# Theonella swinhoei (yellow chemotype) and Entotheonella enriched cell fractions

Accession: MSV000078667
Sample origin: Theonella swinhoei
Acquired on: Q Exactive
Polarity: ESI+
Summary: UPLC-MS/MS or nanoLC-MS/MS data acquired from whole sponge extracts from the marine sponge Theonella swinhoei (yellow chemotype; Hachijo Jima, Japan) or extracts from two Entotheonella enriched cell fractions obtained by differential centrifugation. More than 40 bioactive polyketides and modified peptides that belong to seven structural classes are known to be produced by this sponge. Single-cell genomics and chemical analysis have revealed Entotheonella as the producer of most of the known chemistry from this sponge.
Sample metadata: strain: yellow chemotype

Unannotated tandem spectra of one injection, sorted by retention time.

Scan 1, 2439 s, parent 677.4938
mz = np.array([99.0809, 115.0757, 117.0913, 149.0233, 175.1329, 197.1537, 227.2004, 284.2945, 285.2979, 288.2892])
relInt = np.array([159, 386, 487, 1000, 145, 144, 314, 375, 259, 211])

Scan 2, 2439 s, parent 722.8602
mz = np.array([150.0267, 157.1224, 167.0338, 175.1329, 197.1536, 227.2004, 233.1745, 307.0992, 311.2940, 342.9899])
relInt = np.array([378, 408, 696, 991, 421, 1000, 409, 331, 922, 452])

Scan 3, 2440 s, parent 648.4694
mz = np.array([99.0809, 115.0756, 117.0913, 149.0233, 167.0339, 211.9765, 249.9920, 252.0075, 268.0024, 295.9974])
relInt = np.array([85, 141, 193, 1000, 83, 160, 111, 76, 79, 190])

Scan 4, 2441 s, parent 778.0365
mz = np.array([117.0913, 149.0234, 150.0267, 167.0339, 307.0987, 317.0103, 329.1772, 342.9899, 351.0887, 437.1044])
relInt = np.array([102, 1000, 90, 89, 97, 104, 85, 131, 81, 96])

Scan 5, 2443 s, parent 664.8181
mz = np.array([149.0233, 150.0268, 175.1329, 199.1692, 211.9764, 227.2004, 307.0984, 339.8959, 359.0279, 383.8856])
relInt = np.array([1000, 79, 107, 117, 133, 70, 71, 88, 187, 113])

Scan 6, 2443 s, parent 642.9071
mz = np.array([193.9660, 211.9765, 242.0021, 269.9969, 285.9917, 288.0803, 306.0906, 323.0932, 324.1000, 338.1323])
relInt = np.array([746, 1000, 243, 196, 147, 176, 217, 214, 174, 157])

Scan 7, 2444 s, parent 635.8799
mz = np.array([117.0913, 149.0234, 193.9660, 211.9765, 221.9608, 239.9708, 242.0021, 266.9583, 311.2940, 379.0833])
relInt = np.array([173, 394, 492, 695, 305, 197, 200, 1000, 385, 230])

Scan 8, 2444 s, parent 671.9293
mz = np.array([105.0338, 115.0756, 117.0913, 149.0233, 150.0266, 167.0338, 211.9765, 227.2003, 284.2944, 342.9895])
relInt = np.array([48, 71, 103, 1000, 81, 82, 41, 216, 258, 41])

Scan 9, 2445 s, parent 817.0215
mz = np.array([149.0233, 193.9660, 211.9766, 242.0023, 269.9968, 285.9917, 306.0904, 323.0937, 324.1003, 338.1323])
relInt = np.array([1000, 593, 916, 395, 199, 257, 273, 354, 280, 226])

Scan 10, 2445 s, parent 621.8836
mz = np.array([149.0231, 193.9659, 211.9763, 242.0020, 269.9967, 285.9916, 306.0896, 323.0941, 324.1003, 338.1324])
relInt = np.array([223, 868, 1000, 399, 213, 218, 227, 375, 228, 295])

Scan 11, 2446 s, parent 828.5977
mz = np.array([59.0500, 71.0863, 125.0965, 149.0233, 150.0267, 167.0339, 266.9583])
relInt = np.array([17, 181, 11, 1000, 77, 114, 14])

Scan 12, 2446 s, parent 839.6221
mz = np.array([117.0913, 149.0234, 150.0266, 167.0340, 171.1380, 193.9660, 199.1693, 211.9766, 227.2005, 255.2318])
relInt = np.array([34, 1000, 42, 117, 115, 36, 70, 59, 74, 148])

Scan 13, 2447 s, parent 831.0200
mz = np.array([135.0805, 149.0234, 150.0266, 167.0339, 168.0384, 193.9659, 211.9766, 221.9608, 266.9584, 379.0837])
relInt = np.array([26, 1000, 156, 120, 18, 31, 44, 20, 60, 22])

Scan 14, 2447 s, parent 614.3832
mz = np.array([105.0339, 149.0234, 263.0575, 307.0993, 317.0108, 319.0108, 324.9792, 326.9799, 342.9900, 344.9903])
relInt = np.array([1000, 416, 234, 250, 209, 367, 207, 198, 373, 331])

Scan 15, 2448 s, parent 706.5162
mz = np.array([99.0809, 115.0757, 117.0913, 149.0233, 328.9041, 430.9145, 441.0290, 458.9090, 474.9044, 475.9110])
relInt = np.array([144, 387, 455, 1000, 151, 257, 216, 156, 256, 215])

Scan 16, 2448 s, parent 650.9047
mz = np.array([115.0757, 117.0913, 149.0233, 150.0266, 171.1379, 211.9765, 227.2004, 249.9919, 252.0077, 295.9975])
relInt = np.array([157, 202, 1000, 96, 82, 141, 121, 81, 85, 182])

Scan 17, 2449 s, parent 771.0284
mz = np.array([117.0913, 149.0233, 199.1692, 200.1725, 227.2004, 228.2038, 307.0987, 317.0105, 342.9896, 437.1041])
relInt = np.array([113, 682, 1000, 400, 977, 463, 125, 151, 184, 129])

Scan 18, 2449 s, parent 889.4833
mz = np.array([149.0233, 252.8722, 256.9450, 328.9036, 355.8904, 356.8981, 372.8936, 382.8779, 383.8849, 502.8991])
relInt = np.array([862, 214, 212, 368, 294, 446, 1000, 616, 684, 263])

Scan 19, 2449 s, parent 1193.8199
mz = np.array([149.0233, 150.0267, 151.0282, 171.0051, 189.0157, 301.1406, 302.1439, 413.2657, 414.2690, 415.2721])
relInt = np.array([147, 53, 20, 107, 157, 493, 88, 1000, 296, 46])

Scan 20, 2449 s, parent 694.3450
mz = np.array([115.0757, 117.0913, 149.0233, 252.8725, 328.9036, 355.8908, 356.8983, 372.8937, 382.8781, 383.8855])
relInt = np.array([267, 410, 1000, 196, 273, 186, 271, 665, 383, 446])

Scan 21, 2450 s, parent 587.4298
mz = np.array([127.1120, 130.1592, 149.0234, 150.0270, 167.0339, 175.1330, 179.0637, 227.2005, 228.2039, 343.1926])
relInt = np.array([58, 58, 1000, 77, 118, 104, 363, 162, 92, 86])

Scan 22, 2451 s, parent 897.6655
mz = np.array([149.0233, 181.9660, 211.9765, 221.9609, 222.9642, 239.9713, 240.9743, 265.9502, 266.9583, 283.9616])
relInt = np.array([210, 102, 90, 1000, 78, 814, 61, 69, 202, 86])

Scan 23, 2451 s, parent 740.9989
mz = np.array([115.0757, 117.0913, 149.0234, 175.1329, 193.9660, 211.9766, 227.2003, 242.0023, 311.2940, 329.1769])
relInt = np.array([333, 427, 1000, 143, 228, 499, 143, 196, 188, 331])

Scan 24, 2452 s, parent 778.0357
mz = np.array([115.0756, 117.0912, 149.0233, 150.0266, 167.0338, 307.0987, 317.0103, 342.9895, 351.0883, 437.1044])
relInt = np.array([72, 101, 1000, 89, 85, 90, 90, 113, 68, 89])

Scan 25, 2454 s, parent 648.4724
mz = np.array([97.0653, 99.0809, 115.0757, 117.0913, 149.0234, 167.0339, 175.1330, 211.9765, 249.9922, 295.9974])
relInt = np.array([82, 132, 227, 290, 1000, 79, 83, 143, 125, 116])

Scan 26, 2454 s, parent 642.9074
mz = np.array([149.0234, 193.9662, 211.9766, 242.0023, 269.9967, 285.9912, 288.0803, 306.0898, 323.0937, 324.1004])
relInt = np.array([182, 752, 1000, 254, 173, 150, 181, 156, 225, 179])

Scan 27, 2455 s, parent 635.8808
mz = np.array([117.0913, 149.0234, 193.9660, 211.9766, 221.9610, 239.9708, 242.0021, 266.9584, 311.2942, 379.0840])
relInt = np.array([196, 360, 499, 754, 283, 200, 228, 1000, 308, 240])

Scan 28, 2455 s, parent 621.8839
mz = np.array([193.9660, 211.9765, 226.0074, 242.0020, 269.9967, 285.9915, 306.0901, 323.0937, 324.0999, 338.1324])
relInt = np.array([815, 1000, 172, 367, 188, 202, 197, 354, 218, 333])

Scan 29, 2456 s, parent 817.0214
mz = np.array([149.0234, 193.9661, 211.9766, 242.0024, 269.9969, 285.9919, 305.0827, 306.0903, 323.0938, 324.1006])
relInt = np.array([699, 643, 1000, 468, 233, 259, 230, 322, 338, 273])

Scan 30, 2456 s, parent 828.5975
mz = np.array([71.0863, 125.0962, 149.0234, 150.0268, 167.0339])
relInt = np.array([158, 11, 1000, 77, 117])
